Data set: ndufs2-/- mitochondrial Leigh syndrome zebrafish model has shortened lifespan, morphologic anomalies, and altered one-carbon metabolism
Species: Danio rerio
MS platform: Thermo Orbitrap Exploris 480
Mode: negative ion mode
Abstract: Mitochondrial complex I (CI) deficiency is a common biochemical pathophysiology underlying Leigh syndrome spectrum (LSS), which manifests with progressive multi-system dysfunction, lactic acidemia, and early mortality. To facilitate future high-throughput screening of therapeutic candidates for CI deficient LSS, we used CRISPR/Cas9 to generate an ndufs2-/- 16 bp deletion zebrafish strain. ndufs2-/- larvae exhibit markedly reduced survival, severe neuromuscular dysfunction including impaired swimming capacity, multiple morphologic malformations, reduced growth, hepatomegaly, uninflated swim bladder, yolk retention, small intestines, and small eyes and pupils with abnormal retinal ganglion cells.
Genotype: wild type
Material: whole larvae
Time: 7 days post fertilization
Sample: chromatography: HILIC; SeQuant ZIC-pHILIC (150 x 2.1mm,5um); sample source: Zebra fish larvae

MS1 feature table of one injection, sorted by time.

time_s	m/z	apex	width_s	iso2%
631	252.464	2.1e5	14	-
631	245.953	1.9e5	10	-
631	234.914	1.5e5	11	-
632	264.943	1.8e6	13	-
632	334.958	1.8e6	9	-
632	226.942	1.2e6	10	-
632	266.901	9.9e5	9	-
632	148.965	4.8e5	9	-
632	167.979	3.4e5	7	-
632	143.035	3.3e5	13	-
632	394.925	2.9e5	7	-
632	196.895	2.9e5	13	-
632	275.018	2.9e5	11	-
632	414.045	1.9e5	9	-
632	359.003	1.6e5	10	-
632	267.901	1.4e5	9	-
632	433.131	1.3e5	7	-
632	188.957	1.2e5	9	-
634	281.973	2.0e6	11	-
634	402.996	1.9e6	11	-
634	117.020	1.4e6	10	-
634	283.014	4.7e5	10	-
634	252.961	4.3e5	11	-
634	252.463	3.9e5	7	-
634	526.926	3.2e5	9	-
634	504.938	2.8e5	10	-
634	624.891	2.7e5	14	-
634	111.020	2.6e5	30	-
634	542.929	2.1e5	10	-
634	392.904	1.9e5	16	-
634	240.978	1.8e5	13	-
634	282.475	1.5e5	14	-
634	608.917	1.5e5	13	-
634	459.067	1.4e5	10	-
634	344.030	1.4e5	9	-
634	542.888	1.4e5	10	-
634	505.461	1.3e5	14	-
634	174.993	1.3e5	26	-
634	505.433	1.3e5	7	-
634	300.951	1.3e5	7	-
634	344.878	1.2e5	9	-
635	504.944	1.4e6	14	-
635	273.465	1.3e6	11	-
635	504.932	1.1e6	11	11
635	168.982	9.9e5	11	-
635	112.986	9.4e5	139	-
635	493.947	7.7e5	10	-
635	586.935	6.6e5	13	15
635	520.918	6.2e5	14	-
635	246.063	5.8e5	10	-
635	602.909	4.8e5	14	-
635	526.914	3.6e5	13	-
635	542.900	2.9e5	13	-
635	228.052	2.3e5	10	-
635	174.947	2.2e5	66	-
635	512.925	1.8e5	9	-
635	580.931	1.8e5	10	-
635	282.473	1.8e5	11	-
635	269.951	1.7e5	11	-
635	515.929	1.7e5	7	-
635	355.057	1.3e5	10	-
635	483.960	1.2e5	17	-
635	522.942	1.1e5	10	-
635	640.866	1.1e5	14	-
636	272.884	7.1e5	16	-
636	265.149	5.5e5	20	-
636	282.972	3.2e5	11	-
636	238.003	2.6e5	10	-
636	211.004	2.3e5	9	-
636	311.169	1.8e5	17	-
636	217.072	1.4e5	13	-
636	274.464	1.3e5	13	-
636	181.001	1.2e5	17	-
638	116.929	5.8e5	17	-
638	247.047	2.5e5	16	-
638	261.062	2.1e5	9	-
638	115.004	1.8e5	33	-
639	304.062	5.9e5	11	-
639	493.455	2.0e5	9	-
641	96.970	1.5e6	7	-
641	363.035	1.2e6	11	-
641	154.966	7.6e5	6	-
641	329.031	2.8e5	269	-
641	281.983	2.1e5	14	-
641	231.052	1.4e5	11	-
641	373.971	1.3e5	13	-
641	269.459	1.2e5	10	-
642	503.960	6.1e5	7	-
642	385.017	2.2e5	13	-
644	294.994	2.1e6	13	4
644	117.020	1.4e6	7	-
644	87.009	7.4e5	22	-
644	402.012	6.2e5	13	-
644	293.998	4.8e5	16	-
644	272.973	4.1e5	14	-
644	371.975	3.0e5	11	-
644	492.963	1.8e5	9	-
644	122.025	1.8e5	34	-
644	506.993	1.7e5	23	-
644	98.967	1.4e5	36	-
644	225.187	1.2e5	24	-
645	563.969	1.9e6	11	13
645	372.971	1.1e6	14	11
645	129.020	1.1e6	14	-
645	251.470	5.0e5	13	-
645	282.480	4.4e5	13	-
645	85.030	4.1e5	13	-
645	169.000	2.2e5	13	-
645	525.942	1.8e5	13	-
645	503.948	1.7e5	10	-
645	404.132	1.5e5	9	-
645	623.907	1.1e5	11	-
645	541.916	1.1e5	14	-
646	744.086	1.2e6	13	-
646	371.539	8.7e5	13	-
646	503.960	6.8e5	9	-
646	519.934	3.4e5	13	-
646	273.011	3.1e5	11	-
646	601.924	2.8e5	13	-
646	281.981	2.7e5	14	-
646	303.459	1.2e5	10	-
648	179.015	8.7e5	57	-
648	585.951	3.9e5	13	-
648	249.062	2.1e5	11	-
648	766.068	1.7e5	17	-
648	213.002	1.2e5	14	-
649	386.034	1.5e6	11	8
649	535.086	8.1e5	14	-
649	219.052	5.1e5	13	-
651	96.970	1.5e6	82	-
651	175.025	1.3e6	4	-
651	171.030	5.8e5	11	-
651	191.017	3.8e5	10	-
651	262.057	3.6e5	10	-
651	178.973	2.2e5	50	-
651	216.982	1.5e5	13	-
651	127.040	1.3e5	13	-
652	267.019	3.0e5	12	-
652	244.047	1.5e5	12	-
654	173.046	1.1e5	19	-
655	217.036	8.7e5	10	-
655	255.238	1.3e5	57	-
655	201.136	1.2e5	22	-
657	338.989	1.7e6	14	3
657	360.971	2.5e5	14	-
657	134.048	2.0e5	24	-
657	376.945	1.2e5	12	-
658	157.015	2.0e6	12	-
658	253.218	6.1e5	46	-
658	239.872	2.0e5	4	-
659	89.025	1.9e6	20	-
659	154.063	1.5e5	33	-
661	267.055	2.7e5	16	-
662	172.958	1.6e6	22	-
662	240.871	1.1e6	16	-
662	238.871	7.2e5	14	-
662	234.873	5.9e5	17	-
662	242.873	4.2e5	14	-
662	239.872	3.7e5	14	-
662	162.894	2.7e5	19	-
662	232.980	1.8e5	20	-
662	164.896	1.3e5	20	-
664	208.935	7.9e5	19	-
664	237.872	6.7e5	17	-
664	236.871	3.8e5	17	-
664	160.893	1.8e5	16	-
664	159.894	1.5e5	16	-
664	315.849	1.5e5	13	-
664	156.895	1.5e5	17	-
664	122.025	1.4e5	9	-
665	179.015	9.5e5	16	-
665	174.041	3.6e5	67	-
665	232.925	3.4e5	19	-
665	210.932	3.1e5	20	-
665	209.010	3.0e5	11	-
665	286.913	2.0e5	14	-
665	318.849	2.0e5	13	-
665	235.954	1.6e5	19	-
667	316.848	1.4e5	16	-
668	369.000	1.5e5	11	-
670	251.024	1.9e6	10	5
670	301.484	1.8e6	7	-
670	117.020	1.6e6	20	-
670	205.036	9.6e5	29	-
671	663.913	4.0e5	14	-
671	565.948	3.2e5	17	-
671	522.982	2.5e5	14	-
671	647.939	2.4e5	19	-
672	442.018	1.3e6	14	-
672	543.966	1.2e6	14	10
672	161.046	1.1e6	10	-
672	532.969	6.7e5	10	-
672	187.025	5.6e5	11	-
672	565.936	5.0e5	14	16
672	291.084	3.6e5	13	-
672	581.922	2.5e5	19	-
672	581.909	2.0e5	16	-
672	292.976	1.8e5	14	-
672	309.010	1.5e5	10	-
672	464.099	1.4e5	7	-
672	685.895	1.3e5	16	-
672	554.951	1.2e5	11	-
672	99.045	1.2e5	16	-
672	103.004	1.2e5	11	-
674	201.026	1.8e6	37	-
674	112.052	1.3e6	13	-
674	559.940	5.3e5	16	-
674	605.973	5.0e5	16	-
674	625.957	4.6e5	16	17
674	272.472	4.6e5	14	-
674	641.931	4.5e5	17	16
674	161.010	4.5e5	9	-
674	143.035	3.0e5	17	-
674	293.998	1.9e5	22	-
674	261.073	1.9e5	22	-
674	271.975	1.8e5	13	-
674	122.025	1.8e5	24	-
674	554.945	1.5e5	11	-
674	196.895	1.3e5	16	-
674	289.462	1.3e5	13	-
674	563.953	1.2e5	17	-
675	294.994	8.6e5	20	-
675	372.971	5.0e5	14	-
675	302.483	4.0e5	11	-
675	271.974	2.8e5	10	-
675	301.985	2.3e5	11	-
675	210.008	2.0e5	16	-
675	463.987	1.8e5	13	-
675	217.018	1.6e5	10	-
675	233.031	1.2e5	34	-
675	551.947	1.2e5	13	-
675	562.938	1.2e5	10	-
677	221.025	7.3e5	52	-
677	343.995	2.4e5	26	-
677	174.993	1.5e5	30	-
677	371.975	1.3e5	16	-
677	679.887	1.3e5	14	-
678	179.015	1.2e6	16	-
679	208.065	1.2e5	60	-
682	112.052	1.5e6	7	-
682	134.047	2.1e5	9	-
682	415.257	1.6e5	17	-
682	231.993	1.1e5	13	-
684	253.039	2.1e5	11	-
684	283.050	1.9e5	11	-
684	309.171	1.8e5	236	-
685	289.011	4.7e5	10	-
685	616.984	4.1e5	11	-
685	302.052	1.3e5	10	-
685	191.023	1.3e5	22	-
685	660.948	1.2e5	13	-
687	116.929	1.9e6	43	-
687	601.010	7.9e5	14	-
687	402.996	3.9e5	11	-
687	432.972	3.4e5	13	-
687	638.966	3.4e5	11	-
687	622.992	3.2e5	14	-
687	124.002	1.3e5	258	-
688	237.008	1.0e6	9	-
690	338.989	1.4e6	13	-
690	294.030	8.4e5	11	-
690	147.030	3.9e5	19	-
690	360.971	2.0e5	13	-
690	168.991	2.0e5	10	-
690	177.041	1.8e5	16	-
690	255.237	1.3e5	23	-
691	283.269	1.2e5	13	-
694	172.958	1.7e6	13	-
694	208.935	7.8e5	19	-
694	286.913	2.3e5	35	-
694	235.954	1.8e5	36	-
694	206.997	1.3e5	10	-
698	131.083	1.1e5	16	-
701	179.015	1.3e6	24	-
701	221.025	1.0e6	22	-
703	172.958	2.0e6	12	-
703	208.935	6.3e5	22	-
703	174.955	1.6e5	29	-
704	158.994	3.5e5	10	-
704	293.177	3.4e5	261	-
704	173.958	2.3e5	62	-
705	141.017	1.9e6	95	-
707	154.948	3.9e5	62	-
707	257.240	2.4e5	231	-
710	134.895	1.1e6	17	-
710	192.912	9.3e5	23	-
710	350.861	5.8e5	19	-
714	89.025	2.0e6	7	-
714	117.020	1.1e6	16	-
714	122.025	1.6e5	36	-
715	273.884	1.5e6	29	-
715	192.912	1.5e6	22	-
715	155.002	1.2e6	33	-
715	136.892	9.1e5	17	-
715	269.249	5.3e5	14	-
715	274.880	4.1e5	23	-
715	270.889	4.1e5	30	-
715	94.981	4.0e5	32	-
715	351.861	2.8e5	9	-
715	147.030	2.0e5	30	-
715	352.858	1.2e5	14	-
717	112.052	1.4e6	20	-
717	253.218	5.9e5	73	-
717	135.895	3.2e5	16	-
717	132.900	1.2e5	19	-
718	114.934	4.0e5	16	-
718	225.008	3.6e5	11	-
718	388.892	1.9e5	60	-
718	216.854	1.8e5	10	-
720	223.020	1.5e5	60	-
720	176.896	1.2e5	26	-
721	128.036	1.1e6	16	-
721	117.929	8.8e5	24	-
721	246.982	1.3e5	49	-
723	112.052	1.4e6	22	-
723	118.927	2.3e5	30	-
724	134.895	1.8e6	19	-
724	209.010	5.4e5	10	-
727	323.147	3.9e5	19	-
727	262.956	2.0e5	59	-
728	112.938	7.4e5	6	-
730	114.934	2.8e5	19	-
730	181.010	1.5e5	70	-
730	94.993	1.2e5	14	-
730	428.839	1.2e5	32	-
730	370.882	1.1e5	50	-
733	128.036	9.3e5	9	-
733	112.938	7.0e5	11	-
733	232.925	4.2e5	17	-
733	126.905	1.2e5	53	-
734	232.980	2.3e5	42	-
734	491.016	1.5e5	267	-
736	112.986	8.2e5	7	-
736	227.202	5.4e5	162	-
737	208.935	5.9e5	19	-
738	117.020	9.2e5	10	-
740	342.045	1.5e6	4	-
740	406.903	5.8e5	20	-
741	284.042	1.5e6	6	-
741	241.003	8.7e5	9	-
741	196.062	7.5e5	9	-
741	386.009	2.4e5	10	-
741	401.983	2.0e5	29	-
741	477.978	1.5e5	20	-
743	380.001	6.1e5	24	-
743	745.035	2.5e5	9	-
743	461.991	2.3e5	24	-
743	767.018	1.6e5	10	-
743	395.975	1.5e5	24	-
743	117.056	1.3e5	10	-
743	221.067	1.2e5	41	-
743	283.014	1.2e5	11	-
743	297.281	1.2e5	23	-
743	477.965	1.2e5	23	-
744	155.002	1.5e6	89	-
744	112.052	1.3e6	13	-
744	112.986	9.8e5	11	-
744	320.056	6.7e5	7	-
744	321.060	6.1e5	6	-
744	320.054	4.4e5	6	-
744	707.079	4.2e5	19	-
744	641.092	4.2e5	617	-
744	434.008	2.9e5	7	-
744	739.027	2.2e5	21	-
744	302.045	1.9e5	17	-
744	440.022	1.9e5	7	-
744	685.085	1.9e5	10	-
744	462.004	1.7e5	11	-
744	104.036	1.7e5	11	-
744	136.943	1.5e5	43	-
744	185.155	1.4e5	36	-
744	142.041	1.3e5	21	-
744	424.047	1.2e5	16	-
746	221.025	1.7e6	40	-
746	167.002	8.6e5	10	-
746	269.249	6.6e5	36	-
746	302.058	6.6e5	14	-
746	440.009	5.9e5	17	-
746	159.528	5.4e5	10	-
746	1022.141	2.7e5	13	-
746	213.150	2.3e5	11	-
746	586.218	2.3e5	9	-
746	85.030	1.6e5	10	-
746	109.041	1.5e5	21	-
746	157.051	1.4e5	29	-
746	665.079	1.3e5	7	-
746	92.026	1.3e5	13	-
746	285.269	1.3e5	17	-
746	152.072	1.3e5	20	-
746	501.018	1.2e5	16	-
747	679.089	1.8e6	13	8
747	685.097	1.6e6	14	8
747	424.037	1.4e6	14	-
747	701.071	1.3e6	16	9
747	281.249	1.1e6	155	-
747	111.009	1.0e6	11	-
747	110.025	9.9e5	16	-
747	420.988	9.7e5	11	-
747	687.073	7.6e5	10	-
747	321.060	7.4e5	10	-
